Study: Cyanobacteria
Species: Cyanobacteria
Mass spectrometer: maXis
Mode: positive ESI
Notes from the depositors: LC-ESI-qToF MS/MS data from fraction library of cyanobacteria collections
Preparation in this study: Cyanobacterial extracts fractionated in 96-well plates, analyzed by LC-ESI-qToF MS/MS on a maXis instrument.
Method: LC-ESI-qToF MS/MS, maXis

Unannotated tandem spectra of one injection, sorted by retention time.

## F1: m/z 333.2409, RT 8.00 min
0-10%: [109.1032, 147.1174, 155.0825, 169.0458, 183.1151, 219.0550, 221.1212, 239.2414, 267.2166, 285.1692, 293.1707, 311.1287, 313.2773, 317.2120, 323.3185, 325.7846, 331.2320, 331.2650]
10-30%: [208.1512, 312.8859]
30-100%: [333.2392]

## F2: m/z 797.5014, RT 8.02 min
0-10%: [228.8234, 243.0807, 263.1376, 305.2155, 307.1596, 315.1059, 317.2117, 358.1592, 429.1768, 445.2919, 469.2091, 483.2272, 491.3035, 510.2708, 513.2330, 525.2506, 529.2998, 583.3090, 584.3044, 617.4496, 623.3393, 655.3530, 665.3497, 668.3705, 679.3658, 777.4727, 779.2463]
10-30%: [357.1518, 509.2709, 511.2876, 582.2969, 669.3705]
30-100%: [581.2943, 667.3674, 795.4863, 797.5014]

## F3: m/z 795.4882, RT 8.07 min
0-10%: [185.0413, 291.1893, 301.0948, 358.1512, 373.1061, 385.1486, 403.2457, 429.1714, 435.2360, 443.1847, 445.2921, 469.2027, 491.3045, 492.3096, 495.2920, 511.2780, 539.2408, 540.2495, 568.2803, 583.3055, 595.3040, 623.3410, 665.3467, 679.3681, 693.3874, 695.3919, 709.4176, 777.4705, 779.4913]
10-30%: [315.1057, 357.1507, 509.2683, 582.2986, 667.3698]
30-100%: [581.2910, 795.4862]

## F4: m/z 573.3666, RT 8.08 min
0-10%: [112.0785, 216.1961, 263.1181, 264.1228, 285.0750, 293.2797, 319.1213, 325.2360, 326.2408, 328.8442, 336.1546, 397.2334, 432.2921, 496.7438, 530.9946, 531.2422, 541.3420, 570.3431, 571.4468]
10-30%: [205.1936, 217.1978, 425.7067, 559.4406]
30-100%: [573.3677]

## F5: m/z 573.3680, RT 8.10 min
0-10%: [101.0044, 107.0842, 163.1253, 187.0615, 205.2362, 215.1703, 226.9430, 243.1316, 263.0728, 266.9628, 270.0797, 307.1544, 325.2430, 326.1471, 335.0900, 335.1629, 336.1645, 354.2106, 371.1621, 397.7210, 399.1866, 461.2386, 484.3083, 484.9039, 524.1256, 529.3588, 535.3771, 569.6967]
10-30%: [163.0763, 166.0864, 175.9256, 272.1009, 295.1360, 333.6784, 559.4321]
30-100%: [573.3635]

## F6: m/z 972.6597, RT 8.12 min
0-10%: [143.1457, 277.1390, 289.9600, 345.1550, 367.2779, 408.2775, 474.1512, 496.8766, 511.2287, 543.2368, 564.0170, 581.2856, 583.1916, 583.8741, 591.0450, 613.9094, 623.1676, 685.4599, 696.4586, 719.2253, 721.4521, 726.1143, 795.4742, 813.5688, 847.5961, 865.3458, 908.6534, 925.4669, 940.6353, 941.6356, 942.6390, 968.5692, 969.3703, 969.5967, 970.6022]
30-100%: [972.6575]

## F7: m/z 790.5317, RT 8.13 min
0-10%: [181.1200, 205.2277, 241.0699, 291.1937, 302.0914, 309.1698, 317.2047, 325.1674, 343.1752, 387.1307, 389.2358, 397.7330, 402.1497, 451.3014, 484.2076, 525.2366, 525.2551, 529.3680, 539.2395, 544.1647, 548.5176, 559.4337, 582.2931, 595.3094, 595.3633, 647.4186, 761.4860, 777.4715]
10-30%: [315.1038, 325.2302, 357.1531, 445.2880, 509.2672, 623.3240, 653.3570]
30-100%: [581.2921]

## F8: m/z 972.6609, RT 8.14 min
0-10%: [197.0674, 210.9969, 259.1730, 281.0948, 296.1625, 315.1035, 317.1659, 339.0609, 389.2006, 409.0419, 417.1458, 447.1698, 474.2771, 555.2251, 597.2433, 597.3577, 607.4539, 661.3442, 718.4094, 762.3486, 821.9547, 835.4702, 837.3708, 845.5763, 925.4823, 940.6273, 940.7130, 941.1218, 941.6214, 942.6497, 943.6487, 960.1634, 967.6440, 968.5956, 970.5660]
30-100%: [972.6605]

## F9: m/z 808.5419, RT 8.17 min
0-10%: [134.1091, 183.0990, 187.0987, 201.1113, 219.1004, 226.9532, 229.0983, 235.2088, 293.0523, 309.2429, 332.2010, 345.6655, 357.1593, 406.2344, 415.1675, 419.1705, 425.2635, 449.2760, 469.1677, 483.1848, 509.2672, 525.2344, 527.2859, 527.3560, 541.2263, 559.4244, 562.4639, 581.2784, 681.3720, 684.3663, 808.5491]
10-30%: [397.1473, 554.2311, 665.3497]
30-100%: [553.2259, 683.3595]

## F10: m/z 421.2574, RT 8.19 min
0-10%: [127.1107, 171.1346, 201.0028, 215.1646, 226.0996, 275.0464, 287.1954, 290.2075, 297.0809, 318.1624, 363.1602, 364.2758, 373.2621, 377.3169, 402.9163]
10-30%: [153.0534]
30-100%: [421.2563]

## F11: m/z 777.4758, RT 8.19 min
0-10%: [115.0746, 140.0678, 155.0701, 201.0706, 203.1835, 215.1967, 221.1596, 223.2061, 243.1597, 251.2019, 259.0833, 289.1476, 291.1931, 307.1581, 311.2550, 312.2527, 325.2426, 326.2336, 327.1614, 439.3032, 445.2071, 470.2948, 488.3189, 490.1805, 495.3081, 509.3682, 511.2846, 523.2791, 563.9181, 594.4434, 613.3625, 616.4313, 650.3738]
10-30%: [509.2691, 510.2740]
30-100%: [777.4747]

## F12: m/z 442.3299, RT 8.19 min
0-10%: [125.1310, 158.9644, 166.9877, 236.1465, 242.1122, 270.1158, 293.2286, 304.9096, 313.1918, 316.2453, 346.1761, 362.2091, 377.2628, 377.2976, 387.1740, 404.1393, 404.2834, 405.3159, 407.3214, 412.3183, 440.2509]
10-30%: [212.0039, 279.1593]
30-100%: [442.3305]
